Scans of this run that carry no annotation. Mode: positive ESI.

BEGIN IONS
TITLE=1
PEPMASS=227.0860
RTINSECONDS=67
151.084 57
154.080 71
163.997 86
165.038 109
165.952 68
166.897 47
182.999 999
206.985 73
208.053 910
209.079 305
END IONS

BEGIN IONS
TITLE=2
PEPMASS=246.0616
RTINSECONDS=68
120.065 891
121.061 89
160.980 95
200.002 146
208.098 87
217.060 999
218.115 171
226.072 371
227.043 362
228.020 652
END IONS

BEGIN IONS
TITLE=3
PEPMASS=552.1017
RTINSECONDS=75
310.136 26
358.058 33
385.079 28
386.004 712
386.992 999
387.973 214
388.953 23
445.835 22
477.156 29
478.240 28
END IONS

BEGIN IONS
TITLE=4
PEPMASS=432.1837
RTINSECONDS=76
222.990 46
238.958 55
265.939 27
266.922 999
267.930 147
385.004 30
385.989 891
386.999 202
387.983 31
390.037 26
END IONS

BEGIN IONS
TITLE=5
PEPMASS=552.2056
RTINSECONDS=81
311.307 21
358.048 30
385.007 51
385.982 887
387.021 999
388.001 259
445.314 68
446.990 28
477.085 25
478.213 39
END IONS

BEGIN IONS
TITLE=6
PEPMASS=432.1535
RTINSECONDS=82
222.964 41
266.927 881
267.923 156
310.143 84
385.987 999
386.967 198
387.980 48
402.328 42
412.981 54
413.993 43
END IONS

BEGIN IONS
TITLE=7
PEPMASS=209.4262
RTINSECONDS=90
105.029 240
109.019 190
123.032 389
149.014 203
165.198 184
173.990 180
189.113 999
190.086 179
191.071 939
193.242 151
END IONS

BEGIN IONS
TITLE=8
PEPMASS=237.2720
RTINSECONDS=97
131.113 145
165.032 911
173.059 449
177.008 501
189.056 89
195.031 999
207.061 509
217.053 80
218.120 424
219.054 633
END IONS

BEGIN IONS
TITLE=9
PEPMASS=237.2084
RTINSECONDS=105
131.026 148
165.045 572
173.057 485
177.047 344
195.037 999
201.999 154
207.019 576
217.050 116
218.076 575
219.003 443
END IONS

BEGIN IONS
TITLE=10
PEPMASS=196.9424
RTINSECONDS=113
122.991 124
165.003 372
168.111 140
174.897 125
177.022 999
177.860 495
178.042 181
184.053 239
END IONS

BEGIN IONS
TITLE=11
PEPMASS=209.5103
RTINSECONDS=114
135.109 295
147.897 412
163.023 999
167.056 347
173.040 581
177.065 443
186.990 423
191.016 897
191.864 739
192.935 755
END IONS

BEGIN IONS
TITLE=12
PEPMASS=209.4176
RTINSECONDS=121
123.043 248
142.959 262
146.985 456
151.013 415
165.973 310
186.005 313
189.076 721
190.071 872
191.019 999
197.990 321
END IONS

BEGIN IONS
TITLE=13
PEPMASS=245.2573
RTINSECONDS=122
120.083 372
155.135 149
167.044 167
172.918 73
212.037 999
213.044 125
215.067 80
217.022 335
225.102 97
226.017 196
END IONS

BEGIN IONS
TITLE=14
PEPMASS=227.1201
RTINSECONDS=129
164.977 47
166.973 47
171.002 27
182.042 26
183.026 999
184.017 31
196.986 26
207.056 139
208.050 65
209.007 146
END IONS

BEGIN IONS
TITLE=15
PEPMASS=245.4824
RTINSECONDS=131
120.117 668
130.047 98
154.989 142
186.164 113
200.020 101
212.014 999
213.006 195
217.113 662
227.083 134
243.938 161
END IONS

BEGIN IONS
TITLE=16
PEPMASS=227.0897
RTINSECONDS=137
113.031 31
141.016 28
179.085 126
183.017 999
184.021 39
197.079 43
207.063 455
208.053 79
208.950 150
209.143 45
END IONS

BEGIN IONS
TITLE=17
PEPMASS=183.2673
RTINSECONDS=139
122.053 438
124.084 235
137.069 377
141.931 240
143.022 229
150.944 182
159.912 532
162.952 371
163.992 999
165.057 373
END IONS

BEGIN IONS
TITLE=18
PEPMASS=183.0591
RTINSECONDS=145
139.865 462
140.954 313
141.928 999
151.051 256
154.084 233
158.048 296
158.824 469
162.961 783
163.853 380
164.072 787
END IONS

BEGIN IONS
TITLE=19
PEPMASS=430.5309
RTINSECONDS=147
310.125 999
311.135 348
384.083 255
385.144 269
386.162 173
401.975 232
402.282 265
402.716 245
411.127 325
412.024 294
END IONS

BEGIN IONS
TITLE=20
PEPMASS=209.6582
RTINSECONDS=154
124.084 253
149.024 382
162.178 178
165.078 185
166.025 212
167.942 188
176.989 263
180.103 214
190.044 332
191.023 999
END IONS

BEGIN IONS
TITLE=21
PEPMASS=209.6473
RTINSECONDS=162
123.043 143
135.086 240
136.053 215
145.929 157
165.022 149
166.959 317
167.959 181
191.035 999
192.939 157
207.925 159
END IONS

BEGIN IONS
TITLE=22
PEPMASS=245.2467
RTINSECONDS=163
120.074 749
159.028 162
183.014 245
199.921 167
215.095 282
217.037 999
225.029 314
226.022 270
227.014 289
228.022 148
END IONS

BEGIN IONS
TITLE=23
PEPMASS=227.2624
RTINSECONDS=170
151.021 66
163.138 47
165.009 36
166.054 43
181.017 37
183.036 999
184.026 63
207.036 144
208.953 224
209.106 39
END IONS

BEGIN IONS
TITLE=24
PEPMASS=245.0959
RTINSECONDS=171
120.064 999
159.118 323
172.936 169
200.115 118
214.917 103
215.156 112
217.116 591
225.020 404
225.978 155
234.976 108
END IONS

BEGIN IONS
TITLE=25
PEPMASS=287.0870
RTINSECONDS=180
164.987 655
255.031 253
258.166 848
259.090 402
262.915 252
263.751 303
267.041 464
268.012 609
269.107 999
269.994 378
END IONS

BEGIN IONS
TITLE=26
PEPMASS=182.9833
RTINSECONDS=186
114.119 234
119.085 178
123.048 439
137.026 223
139.089 210
141.965 999
153.037 408
163.009 293
163.858 217
166.866 476
END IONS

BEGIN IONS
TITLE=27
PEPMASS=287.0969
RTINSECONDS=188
136.000 212
165.056 433
241.107 236
255.065 319
258.109 308
262.869 235
263.999 633
267.024 544
268.042 571
269.074 999
END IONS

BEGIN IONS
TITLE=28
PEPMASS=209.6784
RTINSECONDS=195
133.038 196
148.995 324
163.136 318
167.146 230
179.989 269
181.084 847
181.199 168
189.839 156
190.022 249
191.040 999
END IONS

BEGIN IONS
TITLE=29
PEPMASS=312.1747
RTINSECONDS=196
117.067 105
145.068 496
177.033 999
188.022 442
266.039 95
288.960 88
292.062 250
293.024 206
293.958 177
294.961 114
END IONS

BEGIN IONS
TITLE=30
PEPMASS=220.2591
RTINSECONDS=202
117.116 30
161.099 593
176.865 52
178.069 182
186.209 71
191.926 31
201.022 47
202.105 999
203.002 64
217.866 38
END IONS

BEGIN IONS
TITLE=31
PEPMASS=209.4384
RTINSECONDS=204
138.852 167
149.025 187
163.095 261
166.008 193
177.124 170
179.068 880
181.102 431
189.118 284
191.015 999
198.959 226
END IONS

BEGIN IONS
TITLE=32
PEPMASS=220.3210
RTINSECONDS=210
161.071 999
164.054 60
172.125 260
172.959 75
188.006 88
199.928 84
200.105 60
202.062 429
202.772 60
209.210 104
END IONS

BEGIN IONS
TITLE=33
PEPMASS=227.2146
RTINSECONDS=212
151.025 58
167.004 64
183.029 999
184.103 39
193.936 39
194.123 48
206.829 50
207.113 167
208.020 375
209.012 263
END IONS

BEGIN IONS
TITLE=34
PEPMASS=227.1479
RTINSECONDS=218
153.060 45
155.055 117
165.086 50
181.114 37
182.982 999
189.042 42
191.071 41
206.957 69
208.104 162
209.042 198
END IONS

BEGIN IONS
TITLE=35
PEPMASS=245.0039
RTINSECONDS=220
120.127 999
146.992 145
199.951 239
200.246 135
212.037 252
217.157 959
225.060 449
226.113 346
227.047 626
241.087 137
END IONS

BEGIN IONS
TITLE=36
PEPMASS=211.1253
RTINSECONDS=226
123.147 279
138.091 435
163.072 163
167.008 330
177.013 171
181.098 881
183.149 999
190.973 700
192.037 261
192.906 179
END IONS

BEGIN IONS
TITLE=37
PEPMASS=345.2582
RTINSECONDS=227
169.087 105
313.083 999
314.070 172
325.045 42
325.925 65
326.063 30
327.057 188
328.066 130
328.962 23
340.953 20
END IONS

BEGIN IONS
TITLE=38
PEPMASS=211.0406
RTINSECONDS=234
123.016 157
138.164 140
149.029 246
164.998 214
167.082 136
177.045 270
181.075 194
191.026 999
192.066 343
193.117 398
END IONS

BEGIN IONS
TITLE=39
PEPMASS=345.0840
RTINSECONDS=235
240.986 181
299.022 81
301.109 105
313.086 462
314.057 113
317.025 91
325.035 999
326.111 430
327.099 417
328.026 97
END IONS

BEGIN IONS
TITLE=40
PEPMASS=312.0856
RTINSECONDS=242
117.139 83
145.037 576
150.015 65
175.988 68
177.019 999
178.086 77
188.039 684
291.960 81
293.061 148
294.115 145
END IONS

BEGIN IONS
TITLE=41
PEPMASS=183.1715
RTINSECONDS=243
124.992 413
134.959 311
139.127 294
141.996 258
151.039 477
153.069 365
163.075 714
164.136 398
165.087 999
END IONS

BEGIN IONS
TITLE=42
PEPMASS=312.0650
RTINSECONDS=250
144.980 273
177.000 528
188.082 351
195.009 220
263.055 999
275.083 278
292.102 433
293.015 681
294.082 597
295.038 442
END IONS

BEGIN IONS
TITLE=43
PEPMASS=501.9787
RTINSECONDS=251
278.053 338
296.010 257
440.091 887
466.113 999
467.128 562
473.116 240
482.059 515
483.047 457
484.049 460
485.074 281
END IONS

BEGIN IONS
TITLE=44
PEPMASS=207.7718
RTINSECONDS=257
119.020 180
132.061 99
147.008 225
149.037 131
151.170 264
178.135 73
179.023 73
187.977 170
189.037 999
190.052 80
END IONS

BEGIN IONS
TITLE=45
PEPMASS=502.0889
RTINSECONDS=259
314.028 707
456.073 237
464.061 250
470.079 233
482.122 663
483.053 737
483.271 212
483.924 999
484.143 383
485.197 538
END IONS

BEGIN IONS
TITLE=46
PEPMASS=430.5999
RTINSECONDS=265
206.127 279
234.144 661
267.067 372
310.079 289
398.284 656
410.977 478
412.223 999
413.103 689
413.332 440
414.065 516
END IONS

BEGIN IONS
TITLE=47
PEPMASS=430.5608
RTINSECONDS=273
384.106 296
385.133 289
387.007 332
411.057 999
411.260 331
412.082 758
412.268 306
413.109 775
414.037 391
414.284 363
END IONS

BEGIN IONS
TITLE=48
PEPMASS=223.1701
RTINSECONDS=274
134.022 497
161.019 534
162.953 643
165.078 454
167.053 560
189.990 592
197.866 417
203.050 493
204.056 999
205.204 647
END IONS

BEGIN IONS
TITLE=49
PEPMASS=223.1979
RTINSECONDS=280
145.178 286
160.903 274
163.126 438
174.962 473
178.993 658
194.061 836
203.134 650
204.229 451
205.047 999
207.071 353
END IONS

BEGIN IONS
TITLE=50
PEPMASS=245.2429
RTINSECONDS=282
120.125 999
171.903 245
172.891 262
193.984 255
198.982 343
217.087 966
225.083 359
226.094 567
227.082 367
235.035 224
END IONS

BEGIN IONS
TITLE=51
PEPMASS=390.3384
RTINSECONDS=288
239.958 55
345.986 56
347.074 908
348.056 250
362.099 999
363.125 168
371.073 66
373.001 76
375.109 228
376.051 73
END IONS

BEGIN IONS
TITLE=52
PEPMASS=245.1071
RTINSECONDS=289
120.075 782
198.049 319
199.093 319
202.013 338
209.062 388
217.097 810
225.034 999
226.064 975
227.041 489
241.009 386
END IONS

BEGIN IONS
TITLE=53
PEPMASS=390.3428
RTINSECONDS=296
329.058 125
347.105 440
354.126 125
362.083 584
363.109 157
370.220 317
371.093 835
372.183 999
373.226 257
376.136 137
END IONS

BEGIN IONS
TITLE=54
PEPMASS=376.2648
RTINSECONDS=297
243.030 386
244.047 297
256.042 919
257.049 999
343.056 106
356.140 107
357.131 249
358.118 356
359.029 111
360.075 415
END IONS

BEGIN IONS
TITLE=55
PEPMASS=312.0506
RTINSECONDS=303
145.001 999
162.032 198
165.025 419
177.036 958
188.081 305
192.008 172
218.053 376
292.038 280
293.046 500
295.095 312
END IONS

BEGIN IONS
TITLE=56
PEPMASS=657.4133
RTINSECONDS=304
451.074 83
486.101 73
612.073 73
621.075 162
621.969 86
622.154 62
638.068 154
639.152 999
640.131 353
641.091 72
END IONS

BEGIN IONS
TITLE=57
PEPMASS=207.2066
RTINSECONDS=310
101.103 47
133.062 631
145.114 295
149.184 29
151.067 999
162.835 26
163.085 39
164.179 29
179.011 103
191.088 73
END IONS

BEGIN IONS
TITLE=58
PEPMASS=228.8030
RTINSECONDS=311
139.120 33
142.985 59
151.081 64
183.053 999
184.044 35
209.063 154
210.024 33
210.947 35
221.058 56
226.963 47
END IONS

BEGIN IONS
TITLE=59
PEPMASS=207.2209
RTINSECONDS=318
120.990 208
123.091 185
133.014 911
142.928 216
145.022 279
150.999 999
151.161 249
176.989 191
187.100 529
189.178 370
END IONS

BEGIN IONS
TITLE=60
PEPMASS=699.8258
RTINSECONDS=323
520.185 96
530.038 110
639.042 88
679.883 922
680.224 124
680.856 283
681.126 178
681.844 999
682.172 132
682.900 153
END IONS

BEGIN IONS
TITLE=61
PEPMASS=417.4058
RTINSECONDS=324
224.832 999
226.818 154
233.028 127
242.861 337
387.110 131
398.041 311
398.289 206
399.102 477
400.117 299
401.170 156
END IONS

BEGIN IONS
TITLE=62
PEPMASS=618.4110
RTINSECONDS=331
298.077 119
357.144 295
358.161 164
481.146 999
482.161 208
488.113 720
489.074 231
599.144 156
599.990 183
601.074 134
END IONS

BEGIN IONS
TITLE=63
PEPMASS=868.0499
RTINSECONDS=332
412.319 291
413.346 106
414.324 177
720.427 640
721.440 391
722.415 698
723.440 228
850.525 365
851.492 149
866.488 999
END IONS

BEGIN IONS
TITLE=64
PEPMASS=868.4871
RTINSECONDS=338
414.321 259
415.301 43
720.472 27
721.392 39
722.440 999
723.375 438
724.391 84
850.571 50
866.463 113
868.484 154
END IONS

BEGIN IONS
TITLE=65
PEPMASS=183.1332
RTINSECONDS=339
109.105 71
121.090 564
125.080 417
137.140 180
139.045 999
140.145 62
141.900 133
147.159 139
162.992 95
165.114 249
END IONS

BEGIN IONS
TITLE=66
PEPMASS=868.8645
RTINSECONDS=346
414.302 58
704.398 24
721.342 38
722.435 238
723.446 98
724.469 54
850.508 999
851.461 553
852.459 166
866.493 78
END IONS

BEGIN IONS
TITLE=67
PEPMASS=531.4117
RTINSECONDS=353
292.023 298
405.210 797
412.196 247
495.122 256
500.119 353
501.074 232
512.190 999
513.088 699
514.188 663
515.209 391
END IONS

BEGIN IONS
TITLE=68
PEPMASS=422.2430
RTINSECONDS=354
265.120 118
267.078 112
277.044 147
281.142 164
375.201 111
385.228 226
402.138 195
403.233 999
404.156 684
405.163 494
END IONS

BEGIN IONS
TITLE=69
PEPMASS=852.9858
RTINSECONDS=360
366.272 21
380.300 31
398.332 242
399.335 44
706.472 999
707.440 564
708.407 101
END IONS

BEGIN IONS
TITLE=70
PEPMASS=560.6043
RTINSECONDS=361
183.178 21
197.158 29
366.263 69
367.287 40
380.295 207
381.274 28
382.258 27
398.321 999
399.313 237
529.397 23
END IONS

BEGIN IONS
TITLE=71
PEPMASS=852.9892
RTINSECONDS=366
380.297 29
398.352 253
399.346 65
560.385 33
706.433 999
706.751 24
707.414 462
708.431 116
END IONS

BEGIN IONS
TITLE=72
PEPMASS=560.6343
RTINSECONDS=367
344.206 48
366.242 77
380.302 241
381.294 113
398.334 999
399.326 359
501.103 43
541.153 52
542.253 43
544.086 86
END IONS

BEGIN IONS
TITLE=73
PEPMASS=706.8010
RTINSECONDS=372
380.379 64
398.321 610
399.365 122
400.335 34
560.327 999
561.352 461
562.307 67
687.301 26
688.451 27
704.421 26
END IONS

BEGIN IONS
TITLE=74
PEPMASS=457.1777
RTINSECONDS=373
275.099 164
293.102 239
385.162 189
421.235 359
422.273 187
425.178 133
437.219 999
438.229 376
439.215 834
440.240 272
END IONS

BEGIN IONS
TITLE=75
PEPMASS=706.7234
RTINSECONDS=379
380.324 67
398.295 351
399.297 117
400.339 42
560.354 999
561.331 325
562.326 81
686.377 45
687.296 31
688.204 74
END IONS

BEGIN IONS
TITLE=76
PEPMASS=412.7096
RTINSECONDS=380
207.089 144
225.143 146
338.128 124
353.096 199
377.152 303
383.189 152
393.166 999
394.131 541
395.194 508
396.276 260
END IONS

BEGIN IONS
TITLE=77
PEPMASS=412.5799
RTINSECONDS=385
173.009 211
206.116 141
267.126 483
375.110 159
393.164 200
394.239 205
396.241 432
397.248 999
398.282 429
410.325 144
END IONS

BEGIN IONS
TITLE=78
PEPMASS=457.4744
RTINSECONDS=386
263.118 124
265.147 156
403.198 357
421.239 582
422.230 192
437.281 174
438.248 317
439.243 999
440.243 261
441.264 113
END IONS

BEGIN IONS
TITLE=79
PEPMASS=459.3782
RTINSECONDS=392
155.088 999
181.114 303
225.090 423
249.121 919
265.139 906
267.122 421
277.145 600
355.203 612
431.263 484
441.247 377
END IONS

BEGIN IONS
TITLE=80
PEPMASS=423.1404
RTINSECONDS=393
179.098 247
265.105 229
307.187 217
323.109 199
325.176 407
387.205 205
395.292 622
403.224 562
404.269 294
405.250 999
END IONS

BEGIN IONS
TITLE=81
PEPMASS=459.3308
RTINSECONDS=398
155.106 560
249.111 524
265.146 787
403.269 508
413.277 999
421.197 562
439.248 665
440.197 658
441.215 766
442.257 473
END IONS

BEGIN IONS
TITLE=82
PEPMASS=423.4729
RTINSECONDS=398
267.156 416
285.171 186
293.127 177
307.184 275
325.142 296
395.238 201
404.182 231
405.242 999
406.258 327
407.242 246
END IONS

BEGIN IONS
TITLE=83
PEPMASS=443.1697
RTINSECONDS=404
243.086 97
261.110 153
345.077 83
395.212 82
405.254 155
407.277 106
423.198 354
424.223 171
425.263 999
426.293 241
END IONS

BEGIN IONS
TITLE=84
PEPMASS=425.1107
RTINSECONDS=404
267.153 585
279.202 128
281.123 159
285.171 147
389.285 158
393.179 135
405.217 572
406.261 151
407.237 999
408.251 230
END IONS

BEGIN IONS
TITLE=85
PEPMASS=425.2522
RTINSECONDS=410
267.163 369
268.241 102
281.176 120
285.170 111
295.167 104
389.291 196
405.248 480
406.228 201
407.283 999
408.269 284
END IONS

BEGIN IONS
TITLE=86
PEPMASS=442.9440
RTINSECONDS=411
155.102 253
220.042 171
353.178 154
387.223 160
405.257 438
407.236 199
423.264 999
424.242 289
425.290 822
426.229 140
END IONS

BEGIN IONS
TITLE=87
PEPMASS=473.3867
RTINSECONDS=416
407.192 232
408.252 82
419.217 179
425.232 860
426.262 223
437.235 520
438.230 140
453.193 163
455.227 999
456.236 179
END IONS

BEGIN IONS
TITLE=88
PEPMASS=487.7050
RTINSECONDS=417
345.133 171
363.138 93
417.194 107
435.232 170
451.218 267
453.228 307
468.289 150
469.247 999
470.204 326
471.254 490
END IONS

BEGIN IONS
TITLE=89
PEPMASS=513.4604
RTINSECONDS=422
387.171 999
388.191 290
411.199 178
423.228 243
435.226 134
465.216 272
466.267 120
483.225 140
495.213 184
496.261 90
END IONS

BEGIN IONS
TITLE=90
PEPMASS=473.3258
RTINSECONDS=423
299.138 220
329.167 939
330.145 320
425.245 999
437.262 569
438.306 216
443.161 212
453.244 488
454.231 402
455.264 931
END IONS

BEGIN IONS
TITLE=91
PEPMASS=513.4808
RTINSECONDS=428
317.086 177
329.114 27
387.184 999
388.202 195
389.199 27
443.140 61
444.186 21
455.226 33
465.214 29
495.173 46
END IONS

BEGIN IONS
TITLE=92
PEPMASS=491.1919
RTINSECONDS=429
319.323 26
329.195 124
330.159 30
347.170 999
348.142 175
365.213 169
366.178 21
471.177 26
473.139 105
END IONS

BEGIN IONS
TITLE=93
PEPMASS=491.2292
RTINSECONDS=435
345.201 87
347.187 999
348.143 162
365.171 103
453.250 111
471.230 375
472.297 149
473.256 212
474.218 87
475.244 521
END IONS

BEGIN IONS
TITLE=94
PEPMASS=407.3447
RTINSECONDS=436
263.129 190
265.160 233
267.190 250
295.123 350
321.202 193
331.176 204
387.252 214
388.198 507
389.244 999
390.119 378
END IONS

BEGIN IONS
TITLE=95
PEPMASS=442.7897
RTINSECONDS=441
155.103 72
267.169 166
387.226 110
405.249 324
406.217 170
407.301 142
423.242 999
424.217 400
425.259 383
426.262 72
END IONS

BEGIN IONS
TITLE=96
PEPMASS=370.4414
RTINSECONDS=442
149.080 243
156.124 209
158.043 202
187.025 175
202.013 662
247.133 223
293.057 213
351.108 999
352.056 214
353.127 602
END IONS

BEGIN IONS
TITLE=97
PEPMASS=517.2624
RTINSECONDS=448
373.269 88
401.250 100
419.260 254
437.221 261
455.229 293
456.203 93
481.230 120
498.240 279
499.201 999
500.192 375
END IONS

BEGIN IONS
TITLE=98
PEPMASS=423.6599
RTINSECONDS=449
265.158 106
267.209 163
281.008 89
295.138 202
335.199 125
387.163 249
404.213 209
405.237 999
406.206 252
407.223 191
END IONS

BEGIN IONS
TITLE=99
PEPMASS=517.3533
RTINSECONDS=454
321.178 76
349.160 85
359.154 76
373.258 82
419.269 92
455.238 86
498.270 278
499.230 999
500.191 469
501.229 130
END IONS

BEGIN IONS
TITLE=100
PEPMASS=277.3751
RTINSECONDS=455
119.072 122
121.105 864
135.109 999
149.105 331
159.152 150
161.104 117
163.112 134
195.112 146
241.107 336
259.180 284
END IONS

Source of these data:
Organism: Fungi
Mass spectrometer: amaZon X
Preparation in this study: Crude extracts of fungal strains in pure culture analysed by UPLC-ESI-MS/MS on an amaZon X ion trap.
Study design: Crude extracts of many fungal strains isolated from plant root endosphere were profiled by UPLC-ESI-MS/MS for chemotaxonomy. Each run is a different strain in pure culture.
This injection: method: UPLC-ESI-MS/MS, amaZon X; setting: root endosphere isolate; material: crude extract of pure fungal culture
Dataset: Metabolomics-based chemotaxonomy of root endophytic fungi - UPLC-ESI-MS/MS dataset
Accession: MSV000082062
